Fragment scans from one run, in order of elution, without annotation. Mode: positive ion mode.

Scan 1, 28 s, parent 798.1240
strong (>30%): 160.0762
medium (5-30%): 177.1025 622.0289 161.0810 307.0927 166.0876 623.0253 349.1002

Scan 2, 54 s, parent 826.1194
strong (>30%): 622.0285
medium (5-30%): 188.0702 623.0321 205.0975
weak (<5%): 624.0355 146.0605

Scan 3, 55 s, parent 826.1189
strong (>30%): 622.0289
medium (5-30%): 188.0707 623.0306 205.0971
weak (<5%): 189.0756 146.0609

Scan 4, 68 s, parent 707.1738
strong (>30%): 365.0845
medium (5-30%): 366.0876 399.0606 185.0423
weak (<5%): 163.0401 381.0537 219.0139 203.0329 367.0820 237.0266

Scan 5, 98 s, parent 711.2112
strong (>30%): 367.1003
medium (5-30%): 368.1039 365.0842
weak (<5%): 383.0671 369.1061 364.0906

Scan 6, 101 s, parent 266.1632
strong (>30%): 123.0452
medium (5-30%): 112.1116 222.1143 129.1400 84.0826 137.0605 165.0567

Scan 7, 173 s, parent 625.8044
strong (>30%): 623.0319 622.0289
medium (5-30%): 624.0311 540.0063 541.0066 477.9878
weak (<5%): 393.9688 558.0171 455.9866 475.9926

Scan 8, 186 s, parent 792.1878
strong (>30%): 633.1423 303.0483 409.1840 331.0995
medium (5-30%): 334.0630 634.1456 465.1028 476.0795 411.1603 207.1364

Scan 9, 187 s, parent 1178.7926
strong (>30%): 795.1948
medium (5-30%): 796.1903 465.1046 303.0531 793.1888 411.1608 792.1789 466.1069 773.2146 112.0511

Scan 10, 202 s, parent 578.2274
strong (>30%): 191.1438 209.1526
medium (5-30%): 192.1474 173.1313 210.1578 153.0921 135.0809 125.0972 217.1179 241.1280

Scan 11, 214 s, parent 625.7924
strong (>30%): 623.0321 622.0279
medium (5-30%): 616.7886 624.0320 617.2880 535.7604 540.0068 536.2627 541.0109 534.7546

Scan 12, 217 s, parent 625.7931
strong (>30%): 535.7613 623.0322 536.2639 622.0295 457.2074
medium (5-30%): 457.7081 536.7642 616.7863 625.7938 617.2905

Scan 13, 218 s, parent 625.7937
strong (>30%): 623.0324 622.0292
medium (5-30%): 535.7611 624.0334 536.2628 541.0087 457.2069 540.0047 477.9893 625.7939

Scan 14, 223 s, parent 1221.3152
strong (>30%): 303.0505
medium (5-30%): 465.1037 304.0538
weak (<5%): 466.1075 305.0565 611.1614

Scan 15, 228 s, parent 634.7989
strong (>30%): 535.7620 536.2630 457.2057
medium (5-30%): 457.7085 536.7646 625.7918 592.3847 616.7861 626.2966 617.2924

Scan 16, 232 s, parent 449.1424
strong (>30%): 430.3326 273.2216 431.3360
medium (5-30%): 161.1332 255.2092 179.0341 274.2253 383.2935
weak (<5%): 156.1035 256.2126

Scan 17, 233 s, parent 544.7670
strong (>30%): 535.7616 536.2629 457.2064
medium (5-30%): 457.7075 536.7640 430.3311 448.3430 255.2111 145.0502 161.1336

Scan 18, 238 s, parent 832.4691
strong (>30%): 814.4595 754.4377 815.4625 755.4409
medium (5-30%): 574.3746 592.3843 634.3956 816.4667 756.4446 545.3475

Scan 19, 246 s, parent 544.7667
strong (>30%): 535.7612 536.2622 457.2060
medium (5-30%): 457.7068 536.7646 430.3317 448.3428 255.2100 161.1321 458.2086

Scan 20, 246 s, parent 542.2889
strong (>30%): 535.7617 457.2057 536.2616
medium (5-30%): 430.3326 457.7074 448.3409 255.2104 161.1332 536.7615 145.0493

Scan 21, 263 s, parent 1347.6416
strong (>30%): 415.3213
medium (5-30%): 416.3245 577.3736 417.3344 295.1021 578.3785
weak (<5%): 273.2209 325.1125 163.0602 579.3863

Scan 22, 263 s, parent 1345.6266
strong (>30%): 415.3210
medium (5-30%): 416.3246 577.3730 417.3335 295.1029 163.0598 401.3412
weak (<5%): 578.3769 325.1126 579.3871

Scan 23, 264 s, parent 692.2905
strong (>30%): 692.2914
medium (5-30%): 145.0499 627.2736 626.7709 397.3084 626.2668 464.2162 383.1914 465.2240 555.1245

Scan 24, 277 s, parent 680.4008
strong (>30%): 163.0389 620.3790
medium (5-30%): 680.3969 255.2100 435.2761 621.3880 164.0411 135.0444 273.2207 145.0277

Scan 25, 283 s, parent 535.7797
strong (>30%): 535.7791
medium (5-30%): 526.7722 527.2767 457.2043 430.3670 457.7054 161.1336
weak (<5%): 255.2102 140.1435 469.7603

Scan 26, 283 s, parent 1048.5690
strong (>30%): 1048.5684
weak (<5%): 165.0930

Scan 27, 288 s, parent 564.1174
strong (>30%): 273.0763 347.0439 365.0539 153.0182
medium (5-30%): 295.0581 329.0331 147.0439 274.0807 311.0274 305.0367

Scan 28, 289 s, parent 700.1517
strong (>30%): 273.0760
medium (5-30%): 347.0442 153.0190 601.1025 365.0555 274.0803 147.0440 329.0354 583.0894 602.1058

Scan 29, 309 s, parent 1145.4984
strong (>30%): 1145.4988
medium (5-30%): 163.0580

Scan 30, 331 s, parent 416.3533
strong (>30%): 416.3526
medium (5-30%): 398.3462 273.2193 161.1324 255.2130 399.3414 107.0864
weak (<5%): 215.1844

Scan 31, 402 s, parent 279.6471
strong (>30%): 184.0730 124.9991 86.0971 154.9418 136.9310
medium (5-30%): 240.1003 216.9795 118.9185 147.0434 104.1071

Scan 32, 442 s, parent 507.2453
strong (>30%): 507.2453 170.9786
medium (5-30%): 124.9360 227.0065 461.2064
weak (<5%): 245.0154 462.2064 142.9466 188.9877 325.2086

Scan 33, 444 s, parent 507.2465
strong (>30%): 507.2468 170.9800
medium (5-30%): 461.2071 124.9382 227.0050
weak (<5%): 325.2115 479.2255 142.9477 198.9812 462.2101

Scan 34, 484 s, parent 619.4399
strong (>30%): 540.0076 477.9875
medium (5-30%): 558.0186 455.9866 475.9938 393.9711 619.4407 415.9722 413.9771 331.9526

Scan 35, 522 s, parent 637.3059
strong (>30%): 581.2419 582.2429 637.3066 393.0863 337.0238
medium (5-30%): 525.1863 394.0910 526.1801 583.2464 147.1155

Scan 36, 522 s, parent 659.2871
strong (>30%): 659.2875

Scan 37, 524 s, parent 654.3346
strong (>30%): 581.2441 637.3075 582.2474
medium (5-30%): 638.3137 393.0896 525.1819 526.1907 337.0253 639.3168
weak (<5%): 394.0862

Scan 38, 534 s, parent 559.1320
strong (>30%): 559.1313
medium (5-30%): 287.0102
weak (<5%): 225.0459

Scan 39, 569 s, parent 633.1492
strong (>30%): 633.1501
weak (<5%): 357.0711 223.0628 355.0779 356.0702

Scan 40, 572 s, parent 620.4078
strong (>30%): 540.0052 558.0166
medium (5-30%): 477.9900 475.9942 455.9888 541.0048 413.9740 415.9703 393.9728 620.4160

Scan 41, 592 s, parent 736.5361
strong (>30%): 736.5342
weak (<5%): 306.2800

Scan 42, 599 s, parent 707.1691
strong (>30%): 707.1697
weak (<5%): 355.0730

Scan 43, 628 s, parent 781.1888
strong (>30%): 781.1877
medium (5-30%): 184.0743 652.4620 651.4547 216.9202 777.4671
weak (<5%): 779.5544 346.7907

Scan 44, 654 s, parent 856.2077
strong (>30%): 856.2081
medium (5-30%): 853.5750 216.9222

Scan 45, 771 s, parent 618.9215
strong (>30%): 540.0089 615.5830 368.9551 616.5852
medium (5-30%): 558.0250 477.9949 263.9574 152.9708

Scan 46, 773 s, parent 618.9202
strong (>30%): 540.0037 615.5872 477.9861 195.9710 158.9650 558.0112 152.9656 616.5861 368.9484 476.0002

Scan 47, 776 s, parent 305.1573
strong (>30%): 305.1582
medium (5-30%): 303.1421 87.9803

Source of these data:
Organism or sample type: Solanum lycopersicum
MS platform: maXis
This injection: material: tomato fruit; organic: yes; method: C18 reverse phase, positive ESI, maXis Impact; extract: ethanol-water (19:1); setting: Grocery Store; strain: cherry tomato; treatment: fresh
Study: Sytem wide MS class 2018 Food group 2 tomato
